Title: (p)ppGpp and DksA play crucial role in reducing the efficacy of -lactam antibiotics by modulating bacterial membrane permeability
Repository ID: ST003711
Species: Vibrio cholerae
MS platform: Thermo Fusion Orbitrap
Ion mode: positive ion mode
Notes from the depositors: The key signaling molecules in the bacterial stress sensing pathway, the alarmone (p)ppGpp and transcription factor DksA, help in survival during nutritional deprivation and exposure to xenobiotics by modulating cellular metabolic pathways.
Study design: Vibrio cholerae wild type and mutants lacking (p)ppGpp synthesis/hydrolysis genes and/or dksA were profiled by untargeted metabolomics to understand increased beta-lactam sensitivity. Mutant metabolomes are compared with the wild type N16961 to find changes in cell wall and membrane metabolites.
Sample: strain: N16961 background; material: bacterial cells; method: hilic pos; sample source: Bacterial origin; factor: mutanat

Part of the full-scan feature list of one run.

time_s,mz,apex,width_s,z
277,149.0598,1.3e4,25,-
277,118.0652,1.3e4,28,-
277,224.0778,1.1e4,27,-
277,186.0761,9.7e3,28,-
277,294.2905,9.1e3,12,-
277,468.0087,8.8e3,21,-
277,701.4096,7.4e3,60,-
277,281.0090,7.4e3,16,-
277,541.8068,6.4e3,18,-
277,523.1732,5.5e3,43,-
277,505.6869,5.3e3,9,-
277,187.1264,4.9e3,16,-
277,136.1050,4.8e3,89,-
279,244.0792,5.7e4,20,-
279,335.9830,1.5e4,20,-
279,721.5068,1.4e4,32,-
279,483.8482,1.4e4,20,-
279,391.9443,1.2e4,20,-
279,299.9566,1.2e4,27,-
279,467.8743,1.2e4,18,-
279,373.8892,9.2e3,27,-
279,326.1096,8.3e3,23,-
279,485.8456,7.4e3,20,-
279,555.7836,7.2e3,14,-
279,631.7134,7.1e3,14,-
279,146.0601,6.6e3,25,-
279,411.9133,6.5e3,20,-
279,427.3783,5.1e3,60,-
279,465.1692,4.8e3,11,-
280,159.0917,6.7e4,16,-
280,188.0706,6.3e4,27,-
280,204.0867,4.7e4,11,1
280,208.0137,4.1e4,25,-
280,222.0973,3.1e4,23,-
280,407.9184,2.1e4,21,-
280,180.1019,2.1e4,23,-
280,318.0118,2.0e4,18,-
280,290.1711,1.5e4,14,-
280,247.0938,1.3e4,67,-
280,465.8770,1.0e4,18,-
280,354.9417,8.8e3,14,-
280,557.7807,8.5e3,20,-
280,393.9416,7.5e3,20,-
280,194.1652,7.1e3,35,-
280,138.0550,7.1e3,35,-
280,167.0834,6.9e3,9,-
282,259.1653,3.3e4,30,1
282,192.0397,1.6e4,25,-
282,175.0900,1.5e4,12,-
282,218.0924,1.1e4,27,-
282,133.0990,9.8e3,28,-
282,246.1449,9.3e3,16,-
282,316.1869,6.7e3,18,-
282,785.2782,5.4e3,35,-
282,132.0831,5.3e3,18,-
284,211.0689,3.6e4,12,-
284,184.1332,3.4e4,12,-
284,203.1391,2.2e4,18,-
284,543.8527,1.8e4,11,-
284,359.1562,1.1e4,21,-
284,619.7825,1.1e4,9,-
284,172.0604,1.1e4,11,-
284,210.0118,6.9e3,21,-
284,581.1008,6.7e3,21,-
284,691.0101,6.3e3,9,-
284,175.0866,6.2e3,25,-
284,264.9988,6.2e3,11,-
284,819.3629,6.2e3,18,-
284,155.9743,6.2e3,11,-
284,617.7853,5.5e3,9,-
284,372.1321,4.8e3,34,-
284,247.1653,4.8e3,21,-
286,433.9434,4.6e4,28,-
286,380.0135,4.5e4,27,-
286,285.0831,3.7e4,14,-
286,323.0389,2.9e4,16,-
286,425.2759,1.7e4,71,-
286,423.0065,1.5e4,25,-
286,471.9174,1.2e4,30,-
286,460.9624,1.2e4,23,-
286,144.0656,1.2e4,28,-
286,189.0740,9.4e3,19,-
286,307.0649,5.0e3,12,-
286,225.1234,4.7e3,16,-
287,162.0761,3.6e4,28,-
287,157.0761,1.6e4,23,-
287,754.0150,1.3e4,19,-
287,130.0652,1.0e4,14,-
287,706.0981,9.3e3,16,-
287,455.9435,8.4e3,28,-
287,123.0917,6.2e3,71,-
287,740.0380,6.0e3,18,-
287,764.3489,6.0e3,66,-
289,159.0917,7.1e4,11,1
289,153.0407,3.1e4,19,-
289,158.0839,2.2e4,12,-
289,315.1048,1.6e4,19,-
289,298.0782,1.4e4,19,-
289,314.0732,1.0e4,14,-
289,331.0998,8.8e3,18,-
289,219.0765,8.6e3,25,-
289,583.1856,7.2e3,14,-
289,721.0638,6.7e3,18,-
289,358.0995,6.2e3,14,-
289,723.0612,6.0e3,14,-
289,621.1415,6.0e3,16,-
289,900.1688,5.9e3,16,-
289,488.1890,5.5e3,7,-
289,110.0350,5.4e3,12,-
289,283.8185,5.2e3,14,-
291,755.0088,4.4e4,23,1
291,334.1762,3.5e4,34,1
291,888.2383,1.9e4,16,-
291,362.0088,1.4e4,25,-
291,565.1750,1.1e4,16,-
291,284.1547,1.0e4,12,-
291,182.1176,1.0e4,18,-
291,286.0782,9.2e3,19,-
291,284.1430,6.7e3,16,-
291,304.0889,6.3e3,16,-
291,270.0833,6.2e3,16,-
291,284.0541,6.1e3,11,-
291,243.0603,5.7e3,16,-
291,611.1546,5.7e3,16,-
291,426.2793,5.4e3,25,-
291,683.0755,4.7e3,14,-
291,332.0837,4.7e3,16,-
293,282.0834,5.7e4,19,1
293,269.0880,5.3e4,7,-
293,753.0117,5.2e4,21,-
293,268.1041,4.9e4,7,-
293,323.0521,4.2e4,23,-
293,276.1079,3.3e4,9,-
293,314.0638,2.9e4,7,-
293,183.0626,2.2e4,19,-
293,184.0466,1.9e4,19,-
293,414.2155,1.7e4,7,-
293,826.9443,1.6e4,23,-
293,810.9705,1.4e4,21,-
293,295.2128,1.0e4,16,-
293,302.1500,1.0e4,14,-
293,665.1023,9.4e3,19,-
293,460.2693,8.6e3,30,-
293,902.8738,7.6e3,19,-
293,206.1652,6.2e3,7,-
293,546.3063,4.8e3,19,-
293,107.0704,4.6e3,12,-
294,153.0538,3.2e4,19,-
294,320.0393,3.2e4,23,1
294,737.0377,2.9e4,23,-
294,272.0991,2.2e4,21,-
294,242.2842,2.1e4,78,-
294,288.0938,1.9e4,19,-
294,946.1969,1.6e4,16,1
294,299.1100,1.6e4,21,-
294,338.0499,1.2e4,23,-
294,156.0516,1.2e4,19,-
294,135.0302,1.1e4,18,-
294,343.1478,9.6e3,18,-
294,284.1603,8.4e3,18,-
294,926.1951,6.8e3,12,-
294,681.0585,6.7e3,18,-
294,398.9883,6.1e3,21,-
294,307.0784,5.7e3,16,-
294,345.0402,5.1e3,18,-
294,329.0842,5.0e3,11,-
296,627.1285,5.6e4,19,1
296,240.1707,3.6e4,11,-
296,962.1709,2.9e4,19,1
296,316.0888,1.5e4,21,-
296,566.1831,1.3e4,16,-
296,830.9389,9.8e3,19,-
296,382.0671,9.5e3,19,-
296,603.1312,7.4e3,16,-
296,113.0459,5.4e3,14,-
296,245.0881,4.9e3,14,-
296,451.1730,4.8e3,66,-
298,300.0939,5.1e4,19,1
298,283.0912,4.0e4,18,-
298,244.1114,2.7e4,18,1
298,663.1051,2.7e4,19,1
298,739.0349,2.5e4,21,-
298,166.1227,1.5e4,7,-
298,850.2824,1.3e4,16,-
298,313.0893,9.3e3,19,-
298,321.0471,9.0e3,14,-
298,337.0658,7.8e3,19,-
298,889.2408,7.2e3,14,-
298,598.1966,6.9e3,12,-
298,456.2818,6.5e3,12,-
298,334.0994,6.3e3,14,-
298,206.1387,5.6e3,16,-
298,409.2716,5.4e3,30,-
300,211.0689,4.5e4,9,-
300,344.0369,3.1e4,25,-
300,130.0500,1.8e4,11,-
300,172.0604,9.6e3,9,-
300,459.2815,9.5e3,11,-
300,738.0408,8.4e3,19,-
300,281.0995,8.3e3,27,-
